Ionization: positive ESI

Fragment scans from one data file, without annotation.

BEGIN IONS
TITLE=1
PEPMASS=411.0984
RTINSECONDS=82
411.098 100
END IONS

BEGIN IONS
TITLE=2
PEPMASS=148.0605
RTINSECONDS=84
144.066 4
148.061 100
END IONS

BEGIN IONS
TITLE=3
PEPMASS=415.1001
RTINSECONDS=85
411.098 100
412.100 21
413.097 16
415.100 91
END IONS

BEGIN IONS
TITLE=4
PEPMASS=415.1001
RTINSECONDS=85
53.212 9
74.124 16
77.180 9
96.838 12
102.957 9
106.829 9
172.724 9
182.772 9
317.567 10
415.100 100
END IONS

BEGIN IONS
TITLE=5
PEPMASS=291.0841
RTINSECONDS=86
291.084 100
END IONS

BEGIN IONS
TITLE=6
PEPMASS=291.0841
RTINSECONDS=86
72.008 26
72.356 23
72.469 100
96.838 84
126.489 22
161.412 24
177.819 28
182.604 23
190.302 26
291.084 95
END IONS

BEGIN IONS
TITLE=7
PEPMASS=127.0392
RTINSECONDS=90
123.044 3
127.039 100
END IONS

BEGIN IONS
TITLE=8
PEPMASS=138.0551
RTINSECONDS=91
138.055 100
END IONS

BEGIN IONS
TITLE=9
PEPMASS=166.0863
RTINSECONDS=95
166.086 100
END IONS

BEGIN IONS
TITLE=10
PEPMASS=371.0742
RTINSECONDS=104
371.074 100
END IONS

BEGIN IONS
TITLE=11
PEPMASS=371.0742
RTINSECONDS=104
73.050 8
98.857 10
106.098 9
115.066 9
371.075 100
END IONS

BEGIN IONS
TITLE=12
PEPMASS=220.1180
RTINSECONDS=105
220.118 100
END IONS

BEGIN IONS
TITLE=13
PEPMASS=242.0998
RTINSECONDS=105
242.100 100
END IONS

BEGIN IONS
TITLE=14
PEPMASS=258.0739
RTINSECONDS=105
258.074 100
END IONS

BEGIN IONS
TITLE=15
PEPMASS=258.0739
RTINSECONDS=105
58.051 29
83.053 30
163.214 31
258.072 100
END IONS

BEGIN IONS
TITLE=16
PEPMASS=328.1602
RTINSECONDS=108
328.160 100
END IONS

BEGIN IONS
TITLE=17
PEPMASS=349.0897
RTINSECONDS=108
345.095 4
349.090 100
END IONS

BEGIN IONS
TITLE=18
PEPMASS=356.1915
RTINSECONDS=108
352.197 6
356.191 100
END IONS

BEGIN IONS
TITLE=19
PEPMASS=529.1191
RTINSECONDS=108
529.119 100
END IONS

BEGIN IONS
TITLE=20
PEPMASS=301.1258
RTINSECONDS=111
301.126 100
END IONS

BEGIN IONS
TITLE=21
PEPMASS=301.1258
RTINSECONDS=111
72.845 2
72.849 4
81.390 2
96.833 4
96.839 3
121.895 2
145.797 2
153.142 2
220.476 2
301.126 100
END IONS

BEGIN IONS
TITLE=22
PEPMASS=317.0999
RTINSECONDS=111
315.105 10
317.100 100
END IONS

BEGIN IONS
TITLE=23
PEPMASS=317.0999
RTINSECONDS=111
67.397 10
74.132 12
80.386 11
95.043 9
96.837 20
107.562 10
115.304 10
139.703 10
155.034 12
317.099 100
END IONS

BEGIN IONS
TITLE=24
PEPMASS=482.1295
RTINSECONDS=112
482.129 100
END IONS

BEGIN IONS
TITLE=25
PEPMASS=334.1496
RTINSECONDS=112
334.150 100
END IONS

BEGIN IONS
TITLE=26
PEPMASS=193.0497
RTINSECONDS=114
193.050 100
END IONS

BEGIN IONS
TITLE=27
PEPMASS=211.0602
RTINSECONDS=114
211.060 100
END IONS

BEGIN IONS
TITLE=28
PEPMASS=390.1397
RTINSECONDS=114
390.140 100
END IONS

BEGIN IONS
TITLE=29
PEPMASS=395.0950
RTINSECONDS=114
395.095 100
END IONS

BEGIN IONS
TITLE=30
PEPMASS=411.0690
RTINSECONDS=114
411.069 100
END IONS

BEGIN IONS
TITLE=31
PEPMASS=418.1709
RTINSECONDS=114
418.171 100
END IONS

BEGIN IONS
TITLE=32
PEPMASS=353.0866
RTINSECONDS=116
353.087 100
END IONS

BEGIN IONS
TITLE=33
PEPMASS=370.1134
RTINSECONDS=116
370.114 100
END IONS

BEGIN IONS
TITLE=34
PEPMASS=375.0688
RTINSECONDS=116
375.069 100
END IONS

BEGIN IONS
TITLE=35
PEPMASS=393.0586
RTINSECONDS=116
393.059 100
END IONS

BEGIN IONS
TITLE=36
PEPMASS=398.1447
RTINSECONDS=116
398.145 100
END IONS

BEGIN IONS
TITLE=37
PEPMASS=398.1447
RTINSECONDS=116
50.223 22
55.191 20
72.543 68
96.834 100
105.123 20
350.479 21
END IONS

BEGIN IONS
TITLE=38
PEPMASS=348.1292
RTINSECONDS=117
348.129 100
END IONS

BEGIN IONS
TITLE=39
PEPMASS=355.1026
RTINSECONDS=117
355.102 100
END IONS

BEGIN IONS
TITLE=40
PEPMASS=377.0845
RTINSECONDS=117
377.084 100
END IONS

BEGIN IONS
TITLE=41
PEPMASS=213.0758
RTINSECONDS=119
213.076 100
END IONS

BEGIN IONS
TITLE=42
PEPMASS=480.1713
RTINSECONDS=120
480.171 100
END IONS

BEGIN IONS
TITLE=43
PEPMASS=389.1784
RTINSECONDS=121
388.183 5
389.178 100
END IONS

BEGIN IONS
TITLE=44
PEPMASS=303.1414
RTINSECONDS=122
303.141 100
END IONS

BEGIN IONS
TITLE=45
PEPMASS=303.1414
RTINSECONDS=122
74.881 1
141.055 2
303.141 100
END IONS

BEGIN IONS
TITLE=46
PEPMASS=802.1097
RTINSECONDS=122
802.109 100
END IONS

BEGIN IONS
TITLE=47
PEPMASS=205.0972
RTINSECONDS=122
205.097 100
END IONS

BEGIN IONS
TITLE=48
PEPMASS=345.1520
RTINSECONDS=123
345.152 100
END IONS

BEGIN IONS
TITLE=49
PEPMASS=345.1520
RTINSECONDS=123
193.860 4
232.754 3
345.152 100
END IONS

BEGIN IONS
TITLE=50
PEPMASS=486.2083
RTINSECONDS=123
486.208 100
END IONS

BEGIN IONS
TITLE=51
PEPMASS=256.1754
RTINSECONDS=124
256.175 100
END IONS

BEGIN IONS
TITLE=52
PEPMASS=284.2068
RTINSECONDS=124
284.207 100
END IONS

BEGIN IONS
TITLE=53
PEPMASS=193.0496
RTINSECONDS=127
193.050 100
END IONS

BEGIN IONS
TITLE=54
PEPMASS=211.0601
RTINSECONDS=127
210.061 1
211.060 100
END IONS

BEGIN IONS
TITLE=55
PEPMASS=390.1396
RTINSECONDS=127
390.140 100
END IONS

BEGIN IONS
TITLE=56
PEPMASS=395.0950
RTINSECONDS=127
395.095 100
END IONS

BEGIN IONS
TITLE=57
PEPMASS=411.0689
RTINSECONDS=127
411.069 100
END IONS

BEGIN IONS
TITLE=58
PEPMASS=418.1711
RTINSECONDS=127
418.171 100
END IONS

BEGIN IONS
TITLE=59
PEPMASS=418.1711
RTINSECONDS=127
96.836 62
153.629 36
193.049 100
211.061 58
241.561 37
418.168 42
END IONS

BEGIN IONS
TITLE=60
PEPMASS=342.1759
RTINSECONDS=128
342.176 100
END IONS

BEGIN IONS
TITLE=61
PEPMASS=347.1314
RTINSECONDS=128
347.131 100
END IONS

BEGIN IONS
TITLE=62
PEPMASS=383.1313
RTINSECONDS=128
383.131 100
END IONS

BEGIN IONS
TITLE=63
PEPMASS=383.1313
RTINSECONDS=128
183.942 3
187.111 2
246.045 2
257.157 2
383.132 100
END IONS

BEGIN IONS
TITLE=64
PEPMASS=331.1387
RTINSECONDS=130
331.139 100
END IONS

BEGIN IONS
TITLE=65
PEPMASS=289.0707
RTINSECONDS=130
289.071 100
END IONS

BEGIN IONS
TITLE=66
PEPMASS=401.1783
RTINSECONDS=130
401.178 100
END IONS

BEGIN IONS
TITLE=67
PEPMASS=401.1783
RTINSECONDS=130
52.933 1
91.013 1
239.126 2
281.340 1
401.179 100
END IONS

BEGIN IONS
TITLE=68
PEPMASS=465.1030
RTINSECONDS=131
465.103 100
END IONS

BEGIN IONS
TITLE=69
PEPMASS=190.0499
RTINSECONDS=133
190.050 100
END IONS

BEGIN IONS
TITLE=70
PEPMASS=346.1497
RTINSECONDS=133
346.150 100
END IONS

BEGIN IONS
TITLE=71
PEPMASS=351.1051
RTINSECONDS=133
351.105 100
END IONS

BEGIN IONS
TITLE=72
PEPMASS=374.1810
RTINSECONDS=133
373.184 8
374.181 100
END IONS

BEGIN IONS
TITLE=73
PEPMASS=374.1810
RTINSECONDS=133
51.902 84
63.020 94
72.001 76
77.954 85
167.071 97
170.808 100
278.302 80
290.067 90
355.898 94
END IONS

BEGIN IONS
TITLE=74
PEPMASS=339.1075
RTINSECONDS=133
339.108 100
END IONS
